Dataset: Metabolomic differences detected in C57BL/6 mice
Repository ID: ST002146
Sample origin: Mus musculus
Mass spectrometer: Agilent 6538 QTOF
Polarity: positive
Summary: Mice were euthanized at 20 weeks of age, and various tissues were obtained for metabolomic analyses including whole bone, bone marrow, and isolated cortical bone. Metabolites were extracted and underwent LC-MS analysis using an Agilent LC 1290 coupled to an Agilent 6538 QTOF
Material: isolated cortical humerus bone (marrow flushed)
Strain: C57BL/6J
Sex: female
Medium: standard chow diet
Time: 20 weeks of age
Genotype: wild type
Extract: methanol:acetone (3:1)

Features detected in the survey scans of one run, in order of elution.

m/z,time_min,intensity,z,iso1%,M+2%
266.170,19.64,1.1e3,-,-,-
193.159,19.73,1.1e3,-,-,-
191.938,19.75,2.0e3,-,-,-
1244.960,19.75,1.1e3,-,-,-
354.263,19.78,1.3e3,-,-,-
209.978,19.78,1.3e3,-,-,-
162.903,19.78,1.2e3,-,-,-
214.915,19.80,4.0e3,-,-,-
174.143,19.80,2.5e3,-,-,-
138.097,19.80,2.5e3,-,-,-
285.276,19.80,2.2e3,-,-,-
1521.954,19.80,1.5e3,-,-,-
178.903,19.80,1.2e3,-,-,-
158.976,19.82,2.9e3,-,-,-
130.998,19.82,2.8e3,-,-,-
126.124,19.84,1.8e3,-,-,-
239.234,19.84,1.7e3,-,-,-
138.101,19.87,2.1e3,-,-,-
245.095,19.87,2.0e3,-,-,-
134.887,19.89,3.0e3,-,-,-
126.961,19.91,2.4e3,-,-,-
347.125,19.91,1.2e3,-,-,-
414.266,19.93,1.3e3,-,-,-
173.076,19.96,1.4e3,-,-,-
111.940,19.98,2.4e3,-,-,-
108.077,19.98,1.3e3,-,-,-
258.247,19.98,1.3e3,-,-,-
124.963,20.00,5.7e3,-,-,-
174.148,20.00,2.3e3,-,-,-
121.968,20.00,1.8e3,-,-,-
133.008,20.00,1.4e3,-,-,-
231.900,20.00,1.1e3,-,-,-
172.861,20.03,1.7e3,-,-,-
162.903,20.03,1.3e3,-,-,-
296.888,20.03,1.2e3,-,-,-
267.113,20.05,1.9e3,-,-,-
210.901,20.07,1.1e3,-,-,-
193.923,20.09,3.2e3,-,-,-
105.008,20.09,1.3e3,-,-,-
152.901,20.12,3.6e3,-,-,-
138.097,20.12,2.1e3,-,-,-
226.948,20.14,1.6e3,-,-,-
215.119,20.18,1.7e3,-,-,-
240.953,20.18,1.7e3,-,-,-
145.925,20.18,1.3e3,-,-,-
285.276,20.21,2.2e3,-,-,-
172.856,20.23,1.6e3,-,-,-
248.893,20.23,1.4e3,-,-,-
137.962,20.30,3.3e3,-,-,-
285.271,20.30,2.0e3,-,-,-
220.932,20.30,1.9e3,-,-,-
240.958,20.30,1.6e3,-,-,-
269.129,20.30,1.6e3,-,-,-
138.101,20.34,2.2e3,-,-,-
208.906,20.34,1.6e3,-,-,-
425.210,20.34,1.3e3,-,-,-
210.901,20.34,1.2e3,-,-,-
217.103,20.39,4.8e3,-,-,-
162.903,20.39,1.3e3,-,-,-
245.095,20.41,1.6e3,-,-,-
111.943,20.43,2.1e3,-,-,-
178.903,20.43,1.1e3,-,-,-
149.914,20.43,1.1e3,-,-,-
174.947,20.43,1.1e3,-,-,-
158.976,20.46,3.6e3,-,-,-
130.998,20.46,2.5e3,-,-,-
285.276,20.46,2.1e3,-,-,-
125.984,20.46,2.0e3,-,-,-
116.102,20.46,1.5e3,-,-,-
316.800,20.46,1.2e3,-,-,-
136.057,20.48,4.3e3,-,-,-
193.923,20.48,3.1e3,-,-,-
144.990,20.48,1.5e3,-,-,-
369.345,20.48,1.1e3,-,-,-
150.933,20.50,1.9e3,-,-,-
414.266,20.50,1.2e3,-,-,-
143.995,20.52,1.1e3,-,-,-
279.223,20.55,1.1e3,-,-,-
137.106,20.55,1.1e3,-,-,-
149.905,20.59,1.4e3,-,-,-
134.891,20.64,4.1e3,-,-,-
1221.975,20.64,2.3e3,-,-,-
243.936,20.64,1.3e3,-,-,-
116.106,20.64,1.3e3,-,-,-
133.008,20.64,1.2e3,-,-,-
138.097,20.66,2.4e3,-,-,-
193.928,20.68,3.2e3,-,-,-
195.909,20.68,2.6e3,-,-,-
201.883,20.71,2.2e3,-,-,-
231.905,20.71,1.3e3,-,-,-
168.933,20.73,2.3e3,-,-,-
102.937,20.77,2.9e3,-,-,-
111.940,20.77,2.4e3,-,-,-
116.069,20.80,1.3e3,-,-,-
126.965,20.82,2.1e3,-,-,-
120.968,20.84,6.7e3,-,-,-
305.239,20.84,1.5e3,-,-,-
291.187,20.87,1.4e3,-,-,-
111.943,20.89,2.4e3,-,-,-
137.102,20.89,1.4e3,-,-,-
141.109,20.89,1.3e3,-,-,-
198.909,20.89,1.2e3,-,-,-
167.913,20.89,1.1e3,-,-,-
266.954,20.91,1.2e3,-,-,-
1543.937,20.93,1.1e3,-,-,-
142.974,20.96,2.3e3,-,-,-
121.968,20.96,1.6e3,-,-,-
114.088,20.96,1.4e3,-,-,-
178.024,20.96,1.4e3,-,-,-
208.906,20.98,1.3e3,-,-,-
160.176,20.98,1.1e3,-,-,-
158.976,21.02,2.9e3,-,-,-
176.926,21.05,4.3e3,-,-,-
110.941,21.05,4.1e3,-,-,-
413.261,21.05,3.8e3,-,-,-
173.076,21.05,1.3e3,-,-,-
183.976,21.05,1.2e3,-,-,-
161.977,21.07,2.1e3,-,-,-
239.234,21.07,1.4e3,-,-,-
116.928,21.09,4.2e3,-,-,-
305.148,21.09,1.5e3,-,-,-
126.961,21.11,1.8e3,-,-,-
220.927,21.11,1.3e3,-,-,-
353.263,21.14,3.2e3,-,-,-
130.998,21.14,2.7e3,-,-,-
231.900,21.14,1.3e3,-,-,-
128.069,21.16,1.7e3,-,-,-
142.094,21.16,1.1e3,-,-,-
102.053,21.18,4.0e3,-,-,-
301.134,21.18,2.1e3,-,-,-
110.945,21.18,1.8e3,-,-,-
217.097,21.21,5.0e3,-,-,-
143.995,21.21,1.2e3,-,-,-
257.242,21.23,4.9e3,-,-,-
149.042,21.23,2.1e3,-,-,-
259.125,21.23,1.6e3,-,-,-
265.881,21.23,1.1e3,-,-,-
277.210,21.25,1.5e3,-,-,-
307.254,21.25,1.1e3,-,-,-
146.077,21.27,2.9e3,-,-,-
215.119,21.27,1.7e3,-,-,-
110.056,21.27,1.6e3,-,-,-
425.210,21.27,1.6e3,-,-,-
285.271,21.30,4.3e3,-,-,-
291.187,21.30,1.1e3,-,-,-
120.968,21.32,3.3e3,-,-,-
158.972,21.32,2.2e3,-,-,-
120.078,21.32,1.3e3,-,-,-
267.261,21.34,1.5e3,-,-,-
381.291,21.36,2.0e3,-,-,-
216.120,21.36,1.4e3,-,-,-
288.918,21.36,1.4e3,-,-,-
286.276,21.36,1.1e3,-,-,-
126.965,21.39,1.7e3,-,-,-
214.915,21.39,1.7e3,-,-,-
328.860,21.39,1.1e3,-,-,-
120.964,21.41,1.8e3,-,-,-
231.900,21.41,1.5e3,-,-,-
172.093,21.46,1.7e3,-,-,-
112.072,21.46,1.1e3,-,-,-
223.088,21.48,1.2e3,-,-,-
289.119,21.48,1.1e3,-,-,-
321.236,21.52,1.1e3,-,-,-
126.961,21.55,1.8e3,-,-,-
131.927,21.59,1.9e3,-,-,-
289.155,21.59,1.1e3,-,-,-
217.103,21.64,5.9e3,1,15,-
144.062,21.64,1.5e3,-,-,-
285.271,21.66,2.2e3,-,-,-
250.174,21.68,1.4e3,-,-,-
335.879,21.73,1.3e3,-,-,-
126.961,21.75,1.8e3,-,-,-
226.152,21.84,1.9e3,-,-,-
267.119,21.84,1.3e3,-,-,-
200.950,21.86,1.5e3,-,-,-
308.853,21.89,3.2e3,1,23,-
198.121,21.89,1.4e3,-,-,-
285.276,21.91,1.7e3,-,-,-
307.858,21.91,1.4e3,-,-,-
116.106,21.91,1.3e3,-,-,-
289.119,21.93,1.7e3,-,-,-
222.885,21.95,1.3e3,-,-,-
414.266,21.95,1.2e3,-,-,-
594.730,21.98,1.5e3,-,-,-
132.099,21.98,1.1e3,-,-,-
334.879,22.00,2.1e3,-,-,-
252.893,22.00,1.6e3,-,-,-
167.917,22.00,1.4e3,-,-,-
254.821,22.00,1.4e3,-,-,-
681.695,22.00,1.4e3,-,-,-
307.864,22.00,1.3e3,-,-,-
419.855,22.00,1.2e3,-,-,-
477.811,22.00,1.2e3,-,-,-
281.839,22.02,4.0e3,-,-,-
249.904,22.02,2.7e3,-,-,-
225.875,22.02,2.5e3,-,-,-
511.743,22.02,1.7e3,-,-,-
536.769,22.02,1.6e3,-,-,-
366.816,22.02,1.5e3,-,-,-
480.811,22.02,1.5e3,-,-,-
708.717,22.02,1.4e3,-,-,-
151.117,22.02,1.3e3,-,-,-
128.952,22.02,1.3e3,-,-,-
793.699,22.02,1.3e3,-,-,-
909.613,22.02,1.2e3,-,-,-
592.806,22.02,1.1e3,-,-,-
656.676,22.02,1.1e3,-,-,-
192.941,22.05,4.2e3,-,-,-
283.833,22.05,3.0e3,-,-,-
142.945,22.05,2.3e3,-,-,-
451.788,22.05,2.3e3,-,-,-
337.870,22.05,1.9e3,-,-,-
453.786,22.05,1.8e3,-,-,-
621.746,22.05,1.8e3,-,-,-
256.818,22.05,1.4e3,-,-,-
590.809,22.05,1.3e3,-,-,-
706.718,22.05,1.3e3,-,-,-
252.898,22.05,1.2e3,-,-,-
156.135,22.05,1.1e3,-,-,-
675.778,22.05,1.1e3,-,-,-
308.859,22.07,5.7e3,-,-,-
250.900,22.07,5.0e3,-,-,-
335.879,22.07,4.1e3,-,-,-
310.855,22.07,3.7e3,-,-,-
277.917,22.07,3.5e3,-,-,-
393.833,22.07,3.2e3,-,-,-
223.878,22.07,2.8e3,-,-,-
362.897,22.07,2.4e3,-,-,-
505.829,22.07,2.3e3,-,-,-
478.815,22.07,2.0e3,-,-,-
395.830,22.07,1.6e3,-,-,-
386.873,22.07,1.5e3,-,-,-
447.872,22.07,1.3e3,-,-,-
256.261,22.07,1.1e3,-,-,-
335.872,22.09,4.7e3,-,-,-
563.787,22.09,2.3e3,-,-,-
297.164,22.09,2.0e3,-,-,-
478.807,22.09,1.9e3,-,-,-
596.724,22.09,1.9e3,-,-,-
172.089,22.09,1.8e3,-,-,-
392.840,22.09,1.6e3,-,-,-
623.742,22.09,1.5e3,-,-,-
426.767,22.09,1.4e3,-,-,-
538.769,22.09,1.4e3,-,-,-
165.922,22.11,4.3e3,-,-,-
420.853,22.11,3.0e3,-,-,-
158.066,22.11,2.3e3,-,-,-
318.884,22.11,1.5e3,-,-,-
654.682,22.11,1.1e3,-,-,-
368.811,22.14,1.6e3,-,-,-
444.830,22.14,1.2e3,-,-,-
293.863,22.14,1.1e3,-,-,-
158.070,22.16,2.8e3,-,-,-
226.152,22.16,2.5e3,-,-,-
231.053,22.18,1.8e3,-,-,-
269.860,22.18,1.4e3,-,-,-
138.904,22.18,1.1e3,-,-,-
180.147,22.20,1.6e3,-,-,-
114.088,22.20,1.4e3,-,-,-
167.134,22.23,3.6e3,-,-,-
291.864,22.23,1.6e3,-,-,-
193.159,22.23,1.3e3,-,-,-
315.181,22.23,1.2e3,-,-,-
264.850,22.23,1.2e3,-,-,-
396.904,22.23,1.1e3,-,-,-
301.895,22.25,1.5e3,-,-,-
303.135,22.25,1.4e3,-,-,-
173.076,22.25,1.4e3,-,-,-
174.143,22.27,3.7e3,-,-,-
233.906,22.27,3.3e3,-,-,-
153.116,22.27,3.2e3,-,-,-
116.106,22.27,2.4e3,-,-,-
242.840,22.27,1.7e3,-,-,-
399.305,22.27,1.5e3,-,-,-
110.056,22.27,1.2e3,-,-,-
454.861,22.27,1.2e3,-,-,-
464.885,22.27,1.1e3,-,-,-
437.190,22.30,4.9e3,-,-,-
245.133,22.30,4.1e3,-,-,-
175.118,22.30,2.9e3,-,-,-
161.106,22.30,2.8e3,-,-,-
163.125,22.30,1.5e3,-,-,-
343.216,22.30,1.3e3,-,-,-
186.907,22.30,1.2e3,-,-,-
359.856,22.30,1.2e3,-,-,-
750.392,22.30,1.2e3,-,-,-
215.119,22.32,4.4e3,-,-,-
206.890,22.32,3.8e3,-,-,-
208.886,22.32,2.5e3,-,-,-
175.952,22.32,2.3e3,-,-,-
427.839,22.32,1.8e3,-,-,-
658.817,22.32,1.5e3,-,-,-
188.026,22.32,1.4e3,-,-,-
429.841,22.32,1.4e3,-,-,-
495.827,22.32,1.3e3,-,-,-
233.072,22.32,1.3e3,-,-,-
286.900,22.32,1.3e3,-,-,-
291.870,22.34,1.7e3,-,-,-
329.188,22.34,1.6e3,-,-,-
306.151,22.34,1.6e3,-,-,-
666.831,22.34,1.5e3,-,-,-
394.876,22.34,1.2e3,-,-,-
522.849,22.34,1.1e3,-,-,-
259.108,22.36,2.6e3,-,-,-
505.852,22.36,2.5e3,-,-,-
231.058,22.36,2.1e3,-,-,-
342.862,22.36,2.1e3,-,-,-
438.187,22.36,1.7e3,-,-,-
355.279,22.36,1.6e3,-,-,-
631.802,22.36,1.6e3,-,-,-
709.810,22.36,1.5e3,-,-,-
557.874,22.36,1.4e3,-,-,-
784.759,22.36,1.2e3,-,-,-
726.802,22.36,1.1e3,-,-,-
151.121,22.39,3.3e3,-,-,-
311.923,22.39,2.3e3,-,-,-
338.337,22.39,2.0e3,-,-,-
412.844,22.39,1.8e3,-,-,-
523.597,22.39,1.1e3,-,-,-
412.851,22.41,1.9e3,-,-,-
341.260,22.41,1.8e3,-,-,-
274.876,22.41,1.5e3,-,-,-
344.861,22.41,1.5e3,-,-,-
396.897,22.41,1.5e3,-,-,-
119.123,22.41,1.3e3,-,-,-
229.138,22.41,1.2e3,-,-,-
140.103,22.41,1.2e3,-,-,-
289.155,22.43,4.1e3,-,-,-
404.905,22.43,4.0e3,-,-,-
162.996,22.43,3.0e3,-,-,-
259.114,22.43,2.8e3,-,-,-
326.373,22.43,1.7e3,-,-,-
199.125,22.43,1.5e3,-,-,-
260.942,22.43,1.3e3,-,-,-
453.164,22.43,1.2e3,-,-,-
726.811,22.43,1.2e3,-,-,-
175.030,22.45,2.7e3,-,-,-
369.880,22.45,2.1e3,-,-,-
354.892,22.45,2.0e3,-,-,-
439.863,22.45,1.5e3,-,-,-
699.783,22.45,1.4e3,-,-,-
674.766,22.45,1.2e3,-,-,-
794.787,22.45,1.2e3,-,-,-
271.147,22.45,1.1e3,-,-,-
284.907,22.48,3.5e3,-,-,-
573.840,22.48,2.4e3,-,-,-
252.871,22.48,2.2e3,-,-,-
551.624,22.48,2.0e3,-,-,-
326.889,22.48,1.6e3,-,-,-
489.890,22.48,1.5e3,-,-,-
304.292,22.48,1.2e3,-,-,-
538.794,22.48,1.1e3,-,-,-
245.095,22.50,4.1e3,-,-,-
282.277,22.50,2.4e3,-,-,-
522.594,22.50,2.0e3,-,-,-
862.779,22.50,1.3e3,-,-,-
203.061,22.50,1.3e3,-,-,-
658.817,22.50,1.2e3,-,-,-
287.142,22.50,1.1e3,-,-,-
437.867,22.52,3.0e3,-,-,-
332.325,22.52,2.7e3,-,-,-
369.258,22.52,1.9e3,-,-,-
270.311,22.52,1.6e3,-,-,-
189.134,22.52,1.6e3,-,-,-
160.031,22.52,1.5e3,-,-,-
792.758,22.52,1.5e3,-,-,-
835.760,22.52,1.4e3,-,-,-
711.813,22.52,1.2e3,-,-,-
400.821,22.52,1.2e3,-,-,-
324.322,22.52,1.1e3,-,-,-
404.912,22.55,4.6e3,-,-,-
161.101,22.55,2.6e3,-,-,-
777.808,22.55,2.5e3,-,-,-
171.146,22.55,1.6e3,-,-,-
563.812,22.55,1.5e3,-,-,-
190.899,22.55,1.3e3,-,-,-
590.835,22.55,1.2e3,-,-,-
820.772,22.55,1.2e3,-,-,-
336.918,22.57,6.5e3,-,-,-
887.777,22.57,1.8e3,-,-,-
903.742,22.57,1.6e3,-,-,-
668.853,22.57,1.4e3,-,-,-
388.845,22.57,1.2e3,-,-,-
233.072,22.57,1.2e3,-,-,-
845.789,22.59,2.9e3,-,-,-
709.810,22.59,2.7e3,-,-,-
368.417,22.59,2.7e3,-,-,-
641.833,22.59,2.7e3,-,-,-
478.838,22.59,2.7e3,-,-,-
777.799,22.59,2.6e3,-,-,-
412.844,22.59,2.4e3,-,-,-
489.882,22.59,2.3e3,-,-,-
317.116,22.59,1.8e3,-,-,-
430.382,22.59,1.7e3,-,-,-
320.855,22.59,1.2e3,-,-,-
437.183,22.61,3.1e3,-,-,-
682.794,22.61,2.7e3,-,-,-
480.834,22.61,1.8e3,-,-,-
930.756,22.61,1.6e3,-,-,-
929.756,22.61,1.2e3,-,-,-
